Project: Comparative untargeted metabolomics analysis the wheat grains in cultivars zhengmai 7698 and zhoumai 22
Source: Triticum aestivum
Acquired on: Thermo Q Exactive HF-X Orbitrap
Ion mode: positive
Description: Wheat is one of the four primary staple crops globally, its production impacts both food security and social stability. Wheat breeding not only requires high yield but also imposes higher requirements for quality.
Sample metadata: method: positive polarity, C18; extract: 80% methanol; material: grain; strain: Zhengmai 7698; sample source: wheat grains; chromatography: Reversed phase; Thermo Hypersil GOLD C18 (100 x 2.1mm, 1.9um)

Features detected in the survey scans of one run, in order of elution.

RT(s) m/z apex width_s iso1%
633 540.535 1.4e7 6 39
633 702.213 5.6e6 5 52
633 776.566 5.2e6 10 50
633 788.510 3.5e6 14 -
634 284.211 4.6e6 5 32
634 463.281 7.9e6 13 -
634 466.534 5.8e6 5 -
634 574.492 4.6e6 17 -
634 929.225 4.4e6 10 -
634 306.379 3.5e6 6 -
635 766.531 1.3e7 19 31
635 467.244 1.2e7 5 35
635 718.647 1.2e7 5 55
635 449.302 6.1e6 8 -
635 487.279 4.1e6 7 -
635 614.341 4.0e6 6 -
635 667.455 3.6e6 6 45
635 744.548 1.7e7 22 -
635 451.318 9.6e6 5 30
635 181.050 6.8e6 6 -
635 389.198 6.3e6 5 29
635 930.226 4.6e6 8 86
635 696.554 3.9e6 5 53
635 944.625 3.8e6 8 -
635 647.166 3.5e6 31 -
636 391.284 1.3e7 5 26
636 163.039 1.1e7 6 -
636 149.023 1.0e7 7 -
636 321.210 9.4e6 4 23
636 531.189 6.7e6 6 -
636 425.323 6.2e6 5 -
636 593.502 6.1e6 8 -
636 369.209 4.5e6 3 -
637 519.261 1.6e7 6 -
637 631.465 1.5e7 3 43
637 764.564 1.3e7 8 47
637 663.481 1.1e7 10 36
637 573.488 1.0e7 17 -
637 699.452 9.6e6 4 41
637 667.164 7.2e6 7 27
637 457.184 6.7e6 5 -
637 369.285 5.6e6 5 -
637 603.466 4.1e6 3 46
637 856.207 4.1e6 6 -
637 385.262 3.8e6 5 -
637 775.533 3.8e6 8 -
637 497.279 1.1e7 7 34
637 792.549 7.5e6 6 50
637 599.177 6.9e6 6 27
637 419.349 5.7e6 6 -
637 525.173 4.9e6 6 -
637 481.386 4.3e6 5 -
637 755.539 4.0e6 8 -
637 772.546 3.8e6 8 -
637 797.584 3.4e6 7 -
638 467.387 6.8e6 5 31
638 743.462 6.0e6 8 49
638 1106.774 4.5e6 4 68
638 857.206 4.1e6 8 49
638 855.206 5.5e6 6 -
638 453.371 4.7e6 5 -
638 520.264 4.6e6 7 -
639 256.263 2.0e7 5 19
639 870.522 1.8e7 9 49
639 736.489 1.1e7 10 36
639 674.289 8.2e6 15 23
639 629.511 6.8e6 8 -
639 679.518 5.1e6 3 -
639 409.754 4.0e6 6 -
639 597.433 3.9e6 3 -
639 685.535 1.1e7 3 46
639 933.715 8.7e6 41 69
639 740.513 3.8e6 8 -
640 665.496 1.6e7 11 36
640 714.506 1.3e7 9 51
640 793.668 9.2e6 5 57
640 750.563 8.8e6 7 -
641 629.475 2.2e7 16 42
641 376.341 1.9e7 5 20
641 770.569 1.7e7 12 68
641 517.272 9.7e6 8 -
641 427.289 9.5e6 6 -
641 593.597 8.3e6 5 -
641 533.237 8.2e6 7 -
641 671.485 8.1e6 7 -
641 465.249 7.7e6 6 -
641 355.251 7.6e6 7 -
641 511.255 7.0e6 9 -
641 485.361 5.9e6 9 -
641 751.605 4.8e6 2 -
641 799.567 4.6e6 22 -
641 588.908 4.4e6 3 95
641 551.503 3.5e6 13 -
641 299.294 1.9e7 6 21
641 397.272 1.6e7 6 22
641 371.317 1.3e7 9 32
641 557.444 1.1e7 3 61
641 403.278 1.1e7 8 -
642 378.290 1.8e7 6 44
642 733.557 1.0e7 17 -
642 668.619 6.9e6 3 -
642 409.162 5.2e6 63 -
642 177.055 5.0e6 15 -
642 571.220 4.4e6 7 -
642 199.189 3.4e6 5 -
642 382.278 1.6e7 5 -
642 184.074 1.3e7 11 -
642 716.522 1.2e7 15 54
642 722.680 1.1e7 3 42
642 135.117 1.1e7 3 -
642 533.442 9.2e6 4 -
642 249.258 7.5e6 4 -
642 801.577 6.7e6 3 -
642 556.530 5.9e6 9 -
642 439.318 5.3e6 7 -
642 589.482 3.4e6 9 -
643 170.154 1.9e7 5 -
643 184.170 1.7e7 7 14
643 142.123 8.4e6 7 -
643 268.300 8.2e6 5 -
643 533.381 8.0e6 7 -
643 292.300 6.8e6 4 -
643 219.211 6.3e6 6 -
643 251.237 6.2e6 5 -
643 195.174 5.2e6 5 -
643 123.117 4.2e6 8 -
643 391.318 4.1e6 14 -
643 331.914 3.9e6 3 -
643 181.159 3.9e6 6 -
643 167.143 3.9e6 5 -
643 198.185 2.1e7 6 -
643 381.351 1.2e7 8 -
643 156.138 1.2e7 5 -
643 149.133 1.0e7 5 -
643 121.101 8.8e6 5 -
643 163.148 7.9e6 5 -
643 744.662 7.7e6 7 -
643 532.941 7.7e6 6 -
643 114.092 7.2e6 6 -
643 177.164 7.1e6 7 -
643 413.342 6.5e6 13 -
643 109.101 5.8e6 6 -
643 300.962 5.6e6 5 -
643 223.206 5.4e6 3 -
643 752.570 5.2e6 7 -
643 538.520 4.5e6 9 -
643 742.572 4.1e6 7 -
643 703.604 3.6e6 9 -
643 109.065 3.4e6 8 -
643 153.127 3.4e6 4 -
644 212.201 2.6e7 7 17
644 381.359 1.7e7 8 -
644 381.243 1.6e7 8 -
644 221.621 1.2e7 7 -
644 348.266 1.2e7 11 -
644 685.465 8.8e6 10 44
644 128.107 7.9e6 6 -
644 237.222 5.6e6 5 -
644 209.190 5.6e6 4 -
644 125.096 4.1e6 7 -
645 382.289 1.8e7 4 -
645 395.305 1.4e7 12 -
645 310.211 9.9e6 8 -
645 311.296 9.1e6 8 -
645 191.180 6.0e6 7 -
645 508.437 4.9e6 4 -
645 310.350 1.7e7 5 -
645 310.277 1.3e7 6 -
645 221.616 1.1e7 8 -
645 401.283 9.6e6 8 -
645 353.787 8.4e6 8 68
645 205.195 6.5e6 4 -
645 241.236 5.9e6 7 -
645 139.112 3.3e6 7 -
645 740.564 2.2e7 11 53
645 310.337 2.0e7 5 -
645 310.415 7.4e6 7 -
645 702.601 5.9e6 9 -
645 437.193 5.8e6 20 -
645 410.236 4.5e6 7 -
645 591.581 3.9e6 9 -
645 298.311 3.8e6 7 -
646 550.387 2.1e7 8 45
646 395.265 8.8e6 8 -
646 769.498 3.6e6 10 -
647 347.291 1.9e7 5 -
647 310.246 4.4e6 5 -
647 1005.243 3.4e6 7 -
647 332.329 9.7e6 4 -
647 535.396 8.9e6 5 -
647 332.249 8.7e6 3 -
647 902.816 6.4e6 10 68
647 310.344 5.1e6 5 -
647 356.909 4.4e6 33 -
647 410.311 3.4e6 6 -
647 302.144 3.3e6 36 -
648 572.369 1.1e7 7 39
648 221.623 5.2e6 5 -
648 329.285 4.8e6 5 -
648 468.267 3.6e6 8 -
648 815.528 1.9e7 7 49
648 333.277 1.3e7 6 -
648 736.608 1.1e7 11 43
648 828.473 5.1e6 14 -
648 835.554 4.8e6 6 -
649 659.449 1.3e7 13 41
649 625.382 1.0e7 6 43
649 481.386 7.8e6 6 43
649 760.486 2.1e7 21 39
649 615.554 7.1e6 9 -
649 956.666 5.2e6 5 48
650 332.349 3.4e6 2 -
651 419.328 2.6e7 6 31
651 485.360 1.1e7 12 -
651 469.366 3.6e6 14 -
651 451.355 3.4e6 8 -
651 495.299 2.3e7 5 29
651 615.436 9.1e6 10 47
651 314.277 8.5e6 11 -
651 615.574 7.7e6 9 43
651 449.303 7.6e6 8 38
651 994.739 6.5e6 12 65
651 730.352 6.2e6 11 36
651 185.115 5.7e6 99 -
651 977.580 5.3e6 6 62
651 315.227 4.8e6 5 -
652 661.464 2.6e7 9 38
652 473.318 6.3e6 5 -
652 311.219 5.7e6 53 -
652 618.477 4.0e6 5 -
652 413.305 1.0e7 5 30
652 353.243 4.3e6 5 -
653 805.451 7.3e6 6 52
653 683.483 7.0e6 10 52
653 441.373 3.7e6 4 -
653 643.455 1.5e7 8 49
653 407.313 1.1e7 5 28
653 617.475 9.7e6 6 -
653 1208.003 9.7e6 6 70
653 693.454 7.8e6 5 46
653 317.245 6.9e6 5 -
653 463.354 5.4e6 5 -
653 833.538 3.7e6 9 55
654 792.596 2.6e7 11 -
654 427.357 2.6e7 6 31
654 631.468 2.4e7 7 42
654 610.540 2.0e7 9 46
654 647.165 1.7e7 5 60
654 909.715 1.6e7 13 61
654 657.506 1.5e7 10 45
654 435.323 8.5e6 10 33
654 608.421 4.9e6 5 38
654 584.502 4.6e6 10 48
654 579.534 4.1e6 12 45
654 645.533 3.9e6 11 -
654 1087.648 3.6e6 4 -
654 492.884 3.4e6 29 -
655 451.318 8.3e6 5 31
655 838.838 4.8e6 30 -
655 691.511 4.7e6 9 -
655 617.119 4.5e6 7 -
655 409.329 3.8e6 5 -
655 481.366 3.7e6 5 -
655 465.371 3.7e6 6 -
655 642.211 3.7e6 6 -
655 158.964 2.4e7 37 -
655 430.914 2.4e7 37 -
655 362.926 1.8e7 37 -
655 566.888 1.1e7 32 -
655 634.876 9.2e6 32 -
655 702.863 8.1e6 24 -
655 443.334 3.8e6 45 -
655 377.339 3.4e6 4 -
656 793.599 1.3e7 10 33
656 861.511 8.5e6 7 55
656 501.355 8.4e6 5 29
656 911.724 4.2e6 11 -
656 935.729 3.8e6 13 -
656 953.737 3.4e6 30 -
656 927.725 6.2e6 29 -
657 671.485 2.2e7 5 50
657 669.469 7.2e6 16 -
657 486.364 3.5e6 11 -
658 703.454 1.8e7 7 64
658 601.480 1.4e7 15 45
658 798.562 1.3e7 10 48
658 1055.743 7.8e6 9 65
658 1275.927 7.3e6 6 103
658 423.325 6.8e6 5 -
658 947.694 5.7e6 31 66
658 819.535 5.5e6 9 63
658 1043.743 4.2e6 9 55
658 687.475 4.1e6 10 -
658 724.420 3.3e6 5 -
658 1306.975 3.3e6 8 -
658 358.308 2.5e7 5 -
658 498.901 1.3e7 33 -
658 568.427 1.2e7 4 60
658 494.566 1.0e7 5 39
658 680.480 9.7e6 9 46
658 770.850 5.8e6 30 -
658 320.292 4.2e6 5 -
658 928.728 3.6e6 27 -
659 551.328 1.5e7 9 39
659 666.464 9.8e6 9 -
659 1125.764 8.5e6 5 79
659 1466.010 5.9e6 6 92
659 298.310 5.5e6 5 -
659 221.615 4.2e6 8 -
659 1020.755 3.5e6 4 -
659 629.402 2.3e7 5 44
659 359.292 2.1e7 5 26
659 753.423 2.1e7 8 48
659 864.653 9.0e6 9 48
659 336.326 8.9e6 5 22
659 1325.899 7.2e6 7 97
659 708.513 6.7e6 9 43
659 365.302 4.2e6 5 -
659 1021.745 4.0e6 4 77
660 294.939 9.8e6 34 -
660 1342.927 6.9e6 8 98
660 551.425 6.8e6 4 48
660 966.704 4.3e6 23 -
661 670.411 7.6e6 9 51
661 149.761 5.6e6 8 -
661 149.873 5.3e6 8 -
661 389.738 5.1e6 9 61
661 686.368 3.7e6 9 -
661 1402.969 2.7e7 6 96
661 852.473 1.4e7 9 45
661 495.266 8.9e6 9 -
661 920.461 8.2e6 9 58
661 1305.966 5.1e6 9 -
661 988.448 4.8e6 8 -
661 719.462 4.4e6 9 47
661 1056.436 4.1e6 10 46
661 479.313 3.5e6 4 -
661 399.308 3.3e6 44 -
662 104.398 2.3e7 4 -
662 1480.037 7.3e6 6 100
662 227.955 4.4e6 34 -
662 995.591 1.2e7 5 48
662 625.382 6.8e6 7 43
662 702.506 6.3e6 7 61
662 685.379 6.1e6 11 -
662 955.575 5.6e6 8 52
662 1309.809 5.2e6 6 75
662 641.440 4.9e6 13 -
662 561.487 4.8e6 8 -
662 656.470 4.0e6 8 -
663 647.363 2.0e7 8 -
663 447.287 1.7e7 7 39
663 104.509 1.2e7 8 -
663 104.621 3.8e6 8 -
663 1109.732 3.7e6 6 84
663 104.398 2.2e7 8 -
663 538.386 3.3e6 3 -
664 221.612 4.0e6 9 -
665 648.367 7.8e6 8 -
665 478.789 3.6e6 9 -
665 104.400 1.5e7 6 -
665 104.511 8.4e6 9 -
665 1256.003 7.2e6 8 79
665 830.554 4.7e6 21 -
665 981.696 3.9e6 27 -
666 645.470 2.0e7 8 37
666 349.310 1.1e7 5 28
666 586.517 1.0e7 9 46
666 1007.588 6.1e6 8 51
666 646.258 1.8e7 5 27
666 593.514 9.1e6 9 46
666 951.725 8.8e6 24 63
666 931.699 8.5e6 27 56
666 939.688 7.3e6 6 -
666 934.645 7.0e6 9 60
666 805.450 6.6e6 5 46
666 790.533 5.8e6 9 50
666 478.287 5.4e6 9 -
666 836.614 4.0e6 21 -
667 707.483 6.4e6 11 40
667 564.535 4.2e6 8 34
667 1258.012 3.3e6 10 -
668 776.232 9.2e6 5 74
668 714.551 9.1e6 7 50
668 814.561 8.9e6 9 39
668 342.116 8.9e6 100 17
668 679.511 3.5e6 10 -
668 567.380 3.3e6 5 -
668 696.540 2.6e7 6 41
668 781.187 2.5e7 5 68
668 163.013 1.4e7 56 -
668 534.488 1.1e7 7 41
668 427.357 9.6e6 13 -
668 227.125 5.2e6 96 -
668 516.477 4.9e6 7 45
668 346.308 4.3e6 5 -
669 576.507 2.0e7 27 -
669 197.079 6.5e6 56 -
669 324.326 3.8e6 5 -
669 983.713 3.4e6 33 -
